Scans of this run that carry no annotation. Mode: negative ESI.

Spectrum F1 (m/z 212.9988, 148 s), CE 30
112.984 7 / 118.894 8 / 141.847 4 / 141.893 8 / 166.993 7 / 168.988 100 / 184.027 4 / 200.922 4

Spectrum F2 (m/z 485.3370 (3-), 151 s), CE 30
106.276 16 / 162.530 19 / 192.429 21 / 211.056 20 / 211.061 19 / 211.080 18 / 214.649 54 / 214.660 33 / 288.293 100 / 302.823 23 / 302.840 23 / 308.329 19 / 316.241 18 / 785.099 18 / 974.800 20 / 987.727 23 / 1125.160 20

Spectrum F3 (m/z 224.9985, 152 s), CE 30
62.010 17 / 82.982 13 / 98.865 14 / 102.969 14 / 111.005 71 / 127.014 20 / 139.896 37 / 181.008 33 / 211.116 57 / 211.127 100 / 211.145 15 / 224.999 55

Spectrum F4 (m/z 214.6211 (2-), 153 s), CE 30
61.594 81 / 62.654 100 / 64.125 92 / 64.398 84 / 67.077 90 / 71.359 76 / 71.879 81 / 90.740 96 / 118.227 84 / 145.343 87 / 164.239 85 / 349.169 94 / 408.603 84

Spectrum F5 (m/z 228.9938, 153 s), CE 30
60.936 3 / 68.995 14 / 76.890 4 / 112.985 100 / 129.908 4 / 130.850 3 / 132.991 7 / 162.991 4 / 179.176 4 / 182.988 45

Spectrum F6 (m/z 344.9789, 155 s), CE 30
59.217 40 / 65.613 36 / 67.502 48 / 135.490 46 / 170.957 41 / 183.341 44 / 189.529 54 / 194.652 44 / 212.310 100 / 212.330 75 / 214.652 77 / 214.662 90 / 280.982 98 / 302.834 65

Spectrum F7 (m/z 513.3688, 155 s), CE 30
61.964 9 / 157.947 7 / 266.854 8 / 288.292 100 / 297.288 8 / 302.823 10

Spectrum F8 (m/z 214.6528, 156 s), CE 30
70.896 92 / 74.994 91 / 146.902 100

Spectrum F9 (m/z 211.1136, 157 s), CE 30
55.967 44 / 81.925 36 / 100.130 34 / 112.985 60 / 116.896 100 / 139.896 79 / 191.136 41

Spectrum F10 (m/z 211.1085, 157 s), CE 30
57.957 28 / 112.984 92 / 116.896 100 / 139.896 79 / 192.118 31

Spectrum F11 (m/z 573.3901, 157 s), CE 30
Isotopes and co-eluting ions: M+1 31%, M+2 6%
52.057 2 / 61.979 3 / 74.893 2 / 152.996 3 / 156.893 3 / 224.069 9 / 228.938 3 / 274.880 2 / 288.292 100 / 302.823 3 / 381.097 3 / 403.299 2 / 424.151 2 / 482.694 3 / 513.370 10

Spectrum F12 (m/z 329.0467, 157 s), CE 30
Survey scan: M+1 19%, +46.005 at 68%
50.939 53 / 103.974 52 / 153.091 51 / 155.014 94 / 169.080 50 / 175.020 83 / 180.891 52 / 190.861 59 / 199.977 58 / 214.999 62 / 215.020 87 / 225.960 52 / 231.012 98 / 235.959 72 / 304.196 68 / 309.041 100 / 314.736 58

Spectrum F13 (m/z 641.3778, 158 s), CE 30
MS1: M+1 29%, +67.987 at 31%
95.948 50 / 104.052 55 / 112.985 100 / 128.825 55 / 302.828 97 / 367.079 61 / 374.238 53 / 505.527 54 / 624.357 54

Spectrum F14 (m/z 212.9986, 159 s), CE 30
112.984 6 / 118.894 5 / 141.894 6 / 166.993 9 / 168.989 100

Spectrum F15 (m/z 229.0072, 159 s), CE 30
68.995 10 / 71.064 4 / 85.963 4 / 102.943 4 / 112.984 100 / 113.987 4 / 132.991 9 / 182.988 54

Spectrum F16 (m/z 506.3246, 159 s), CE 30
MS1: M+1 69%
74.928 9 / 105.096 9 / 117.142 9 / 210.948 34 / 210.966 33 / 256.022 9 / 272.148 9 / 281.248 100 / 295.181 9 / 302.829 21 / 407.982 9 / 442.483 10

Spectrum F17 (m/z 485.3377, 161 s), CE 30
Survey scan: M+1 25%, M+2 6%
103.047 6 / 187.958 6 / 196.037 9 / 205.782 6 / 211.073 10 / 211.082 8 / 211.104 5 / 215.001 16 / 288.292 100 / 308.045 6 / 332.036 7 / 485.337 6

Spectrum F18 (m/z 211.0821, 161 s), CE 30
75.918 30 / 88.930 34 / 112.985 77 / 116.897 100 / 128.845 31 / 138.925 29 / 139.896 66 / 157.048 33

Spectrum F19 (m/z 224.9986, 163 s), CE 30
65.048 23 / 102.982 24 / 111.005 100 / 127.014 26 / 130.992 37 / 139.896 53 / 181.008 50 / 224.999 97

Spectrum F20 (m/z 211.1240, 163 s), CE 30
54.048 22 / 62.056 27 / 87.896 25 / 112.985 30 / 113.916 23 / 116.896 100 / 139.896 45 / 200.831 23

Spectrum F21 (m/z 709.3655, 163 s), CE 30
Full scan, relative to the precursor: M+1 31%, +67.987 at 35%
54.012 38 / 74.888 41 / 112.985 100 / 215.015 46 / 278.781 41 / 302.838 82 / 366.014 42 / 369.386 40 / 413.122 39 / 424.175 43 / 439.859 39 / 492.511 41 / 630.961 54 / 636.032 49 / 678.965 41

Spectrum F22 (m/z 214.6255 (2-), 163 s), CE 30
50.758 51 / 62.484 49 / 64.680 44 / 65.051 48 / 66.792 56 / 70.462 52 / 92.573 47 / 113.398 52 / 128.993 52 / 216.231 49 / 282.963 50 / 302.831 100 / 359.828 53 / 366.643 58

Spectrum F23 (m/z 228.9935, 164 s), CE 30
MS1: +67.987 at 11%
68.995 7 / 112.984 100 / 132.991 6 / 182.988 58

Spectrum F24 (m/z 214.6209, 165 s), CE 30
60.728 77 / 61.101 79 / 66.559 75 / 67.279 95 / 86.501 83 / 111.462 75 / 128.320 81 / 135.229 83 / 140.951 88 / 146.265 90 / 193.427 100

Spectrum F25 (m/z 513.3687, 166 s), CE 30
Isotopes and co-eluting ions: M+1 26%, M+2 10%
67.988 2 / 113.871 2 / 157.910 3 / 210.917 11 / 210.936 3 / 210.949 3 / 224.069 13 / 251.872 2 / 288.292 100 / 302.826 3 / 307.706 3 / 403.473 2 / 437.803 2

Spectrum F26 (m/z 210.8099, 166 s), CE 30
62.088 39 / 80.877 36 / 91.018 43 / 112.985 100 / 116.896 88 / 118.055 45 / 139.896 83 / 167.107 49

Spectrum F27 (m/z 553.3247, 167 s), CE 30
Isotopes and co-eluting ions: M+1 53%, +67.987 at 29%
79.097 13 / 131.823 12 / 208.162 12 / 211.983 100 / 220.989 12 / 253.124 14 / 258.824 13 / 288.292 57 / 302.827 26 / 305.130 16 / 341.715 14 / 357.682 15 / 423.757 13 / 437.160 14

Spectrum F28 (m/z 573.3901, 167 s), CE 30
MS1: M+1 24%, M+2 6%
224.069 9 / 288.292 100 / 346.130 2 / 513.367 12

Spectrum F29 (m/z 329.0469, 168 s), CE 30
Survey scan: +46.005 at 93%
63.889 47 / 86.032 38 / 96.992 58 / 146.922 58 / 155.014 100 / 175.020 50 / 195.085 48 / 203.083 40 / 231.012 72 / 231.093 44 / 256.978 40 / 264.176 45 / 275.340 47 / 284.076 42 / 302.837 65 / 309.040 72 / 314.336 43

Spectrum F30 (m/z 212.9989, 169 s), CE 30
108.960 4 / 110.033 3 / 112.984 4 / 118.894 12 / 141.894 4 / 146.145 4 / 166.993 9 / 168.989 100

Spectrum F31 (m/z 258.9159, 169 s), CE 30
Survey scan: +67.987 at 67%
59.997 14 / 102.948 34 / 112.984 18 / 134.140 16 / 146.938 100 / 189.016 21 / 238.994 16

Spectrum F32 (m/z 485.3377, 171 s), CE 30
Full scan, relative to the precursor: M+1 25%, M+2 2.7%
196.037 13 / 211.064 7 / 211.080 20 / 211.097 5 / 211.110 4 / 224.971 4 / 232.012 3 / 258.797 4 / 288.292 100 / 302.823 4 / 377.969 4 / 414.151 4 / 476.427 4

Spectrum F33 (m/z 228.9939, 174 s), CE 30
68.995 8 / 112.984 100 / 132.991 7 / 182.988 58 / 190.845 4

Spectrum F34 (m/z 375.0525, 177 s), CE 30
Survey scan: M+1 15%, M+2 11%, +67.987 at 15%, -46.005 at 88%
72.067 46 / 175.020 52 / 211.981 50 / 217.048 40 / 231.012 57 / 309.041 76 / 329.047 100 / 363.857 46

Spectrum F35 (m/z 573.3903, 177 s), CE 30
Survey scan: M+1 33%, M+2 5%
59.930 12 / 114.031 10 / 166.978 12 / 239.021 11 / 288.293 100 / 302.837 17 / 483.072 14

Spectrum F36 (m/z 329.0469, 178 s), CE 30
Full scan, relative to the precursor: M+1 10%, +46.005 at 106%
77.927 42 / 96.991 54 / 142.901 42 / 146.922 62 / 155.014 100 / 175.020 74 / 231.012 74 / 233.221 42 / 302.824 55 / 309.041 96

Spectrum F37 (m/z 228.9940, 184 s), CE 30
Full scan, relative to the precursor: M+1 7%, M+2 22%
52.002 4 / 68.995 11 / 76.959 3 / 112.984 100 / 132.991 5 / 182.988 55 / 213.887 4

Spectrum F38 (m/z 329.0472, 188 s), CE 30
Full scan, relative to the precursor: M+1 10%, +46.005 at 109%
63.944 10 / 96.992 15 / 111.071 9 / 112.145 8 / 146.923 16 / 155.014 22 / 167.835 10 / 175.020 18 / 210.759 100 / 210.767 24 / 220.117 10 / 268.779 10 / 302.836 17 / 309.041 14

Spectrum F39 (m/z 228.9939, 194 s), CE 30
68.995 9 / 112.984 100 / 132.991 8 / 143.926 3 / 154.846 4 / 182.988 46

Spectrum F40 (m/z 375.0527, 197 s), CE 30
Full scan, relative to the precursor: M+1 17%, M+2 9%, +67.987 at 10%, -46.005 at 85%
55.076 58 / 160.955 51 / 211.980 74 / 251.020 54 / 302.829 75 / 309.040 91 / 329.048 100 / 346.844 57

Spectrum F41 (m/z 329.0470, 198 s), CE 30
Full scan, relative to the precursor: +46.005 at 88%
79.939 65 / 96.991 78 / 97.039 57 / 103.069 60 / 146.922 83 / 155.014 87 / 175.020 82 / 203.865 53 / 213.939 61 / 231.012 100 / 238.904 50 / 250.742 57

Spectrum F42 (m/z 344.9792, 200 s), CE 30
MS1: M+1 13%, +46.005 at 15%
131.874 53 / 166.842 52 / 252.207 46 / 271.768 54 / 280.984 100 / 290.163 48 / 310.893 58 / 311.115 51 / 337.078 50

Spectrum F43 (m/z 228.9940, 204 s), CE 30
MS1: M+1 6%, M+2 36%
59.931 3 / 65.073 4 / 65.953 3 / 68.995 8 / 82.097 3 / 99.968 3 / 112.984 100 / 132.991 6 / 156.034 4 / 182.988 50

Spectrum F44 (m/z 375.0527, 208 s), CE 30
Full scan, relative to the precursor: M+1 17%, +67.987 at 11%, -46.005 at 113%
116.981 21 / 136.929 23 / 196.105 25 / 211.972 49 / 211.989 100 / 254.318 25 / 294.349 24 / 302.828 36 / 329.048 45 / 332.191 31

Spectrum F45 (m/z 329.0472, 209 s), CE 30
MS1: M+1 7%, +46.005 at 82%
137.063 47 / 155.014 85 / 162.851 54 / 175.020 100 / 231.013 82 / 309.041 74 / 314.959 52

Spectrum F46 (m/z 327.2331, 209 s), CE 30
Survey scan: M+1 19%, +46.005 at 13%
50.985 62 / 74.023 72 / 90.006 72 / 146.169 62 / 146.938 65 / 302.826 100

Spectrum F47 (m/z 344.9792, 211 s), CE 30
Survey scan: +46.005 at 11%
69.927 52 / 95.130 62 / 124.097 56 / 180.047 57 / 184.055 57 / 193.218 55 / 215.045 54 / 223.847 56 / 280.983 100 / 302.819 61

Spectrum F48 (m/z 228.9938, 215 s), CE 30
50.041 4 / 68.995 12 / 84.934 4 / 86.926 5 / 112.984 100 / 132.991 5 / 182.988 54

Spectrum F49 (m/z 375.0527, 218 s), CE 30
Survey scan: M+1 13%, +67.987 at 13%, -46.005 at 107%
124.949 43 / 175.020 81 / 211.993 55 / 222.922 42 / 302.823 49 / 329.047 100

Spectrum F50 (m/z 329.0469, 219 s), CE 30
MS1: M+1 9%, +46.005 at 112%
61.977 35 / 96.992 63 / 146.922 75 / 166.143 38 / 175.020 63 / 231.012 100 / 302.836 59 / 309.041 57

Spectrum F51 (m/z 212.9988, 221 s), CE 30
52.958 3 / 68.995 4 / 112.984 7 / 118.894 9 / 118.923 5 / 135.925 4 / 141.894 7 / 166.993 4 / 168.989 100

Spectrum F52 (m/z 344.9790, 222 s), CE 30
52.910 49 / 96.064 49 / 124.036 53 / 186.228 47 / 201.198 48 / 269.976 51 / 280.983 100 / 302.828 85 / 319.956 49

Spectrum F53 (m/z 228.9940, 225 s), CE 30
54.074 3 / 68.995 11 / 74.911 3 / 90.046 3 / 112.984 100 / 114.850 4 / 132.991 5 / 182.988 46

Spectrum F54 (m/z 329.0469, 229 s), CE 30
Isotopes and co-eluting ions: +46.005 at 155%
96.991 33 / 146.923 33 / 155.014 61 / 212.936 100 / 212.947 80 / 231.012 77 / 239.158 29 / 302.833 48 / 309.040 45 / 327.298 32

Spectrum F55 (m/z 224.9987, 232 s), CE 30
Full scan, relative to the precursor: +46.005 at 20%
51.946 20 / 59.088 22 / 64.921 20 / 109.958 21 / 111.005 100 / 127.014 32 / 139.896 46 / 166.896 21 / 181.007 47 / 224.999 78

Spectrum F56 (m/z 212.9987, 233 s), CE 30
61.011 3 / 64.945 3 / 99.041 3 / 118.894 6 / 118.923 7 / 166.993 6 / 168.989 100

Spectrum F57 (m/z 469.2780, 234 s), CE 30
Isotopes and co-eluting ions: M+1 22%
69.948 41 / 100.912 45 / 112.984 100 / 116.892 47 / 119.874 46 / 176.967 47 / 211.197 71 / 211.206 69 / 337.752 49 / 403.755 43

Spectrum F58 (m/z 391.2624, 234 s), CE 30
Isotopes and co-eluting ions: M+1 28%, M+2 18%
51.011 42 / 52.053 48 / 64.950 44 / 89.022 42 / 102.878 51 / 196.981 45 / 211.822 100 / 230.925 43 / 302.833 84

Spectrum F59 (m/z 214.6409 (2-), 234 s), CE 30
53.055 74 / 62.298 73 / 70.698 75 / 75.039 78 / 105.657 100 / 122.501 88 / 151.722 73 / 171.500 70 / 246.471 70 / 271.770 84 / 311.897 72

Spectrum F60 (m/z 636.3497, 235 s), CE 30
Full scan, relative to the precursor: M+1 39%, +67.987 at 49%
91.101 43 / 112.984 100 / 153.004 57 / 155.817 47 / 171.071 46 / 187.098 50 / 187.915 50 / 302.834 100 / 515.463 53

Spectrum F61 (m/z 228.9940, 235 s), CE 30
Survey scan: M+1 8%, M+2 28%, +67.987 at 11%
68.995 7 / 90.002 3 / 97.921 3 / 112.984 100 / 116.156 3 / 132.991 6 / 182.988 50 / 196.070 4 / 210.843 3 / 220.216 4

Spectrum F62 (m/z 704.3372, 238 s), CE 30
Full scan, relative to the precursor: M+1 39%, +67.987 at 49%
112.984 97 / 114.955 62 / 142.135 48 / 254.994 64 / 302.836 100 / 400.711 62

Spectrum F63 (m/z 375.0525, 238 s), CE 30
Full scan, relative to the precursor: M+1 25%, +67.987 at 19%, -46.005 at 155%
65.973 26 / 73.001 25 / 211.977 37 / 211.994 100 / 229.790 28 / 265.217 24 / 288.337 28 / 302.835 32 / 309.040 27 / 329.047 50 / 360.315 27

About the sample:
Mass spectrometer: Thermo Q Exactive HF-X Orbitrap
Run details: run type: pooled QC; method: data-dependent MS2, negative mode; material: Hep3B Cells; chromatography: Reversed phase; Thermo Accucore C30 (150 x 2.1mm,2.6um)
Title: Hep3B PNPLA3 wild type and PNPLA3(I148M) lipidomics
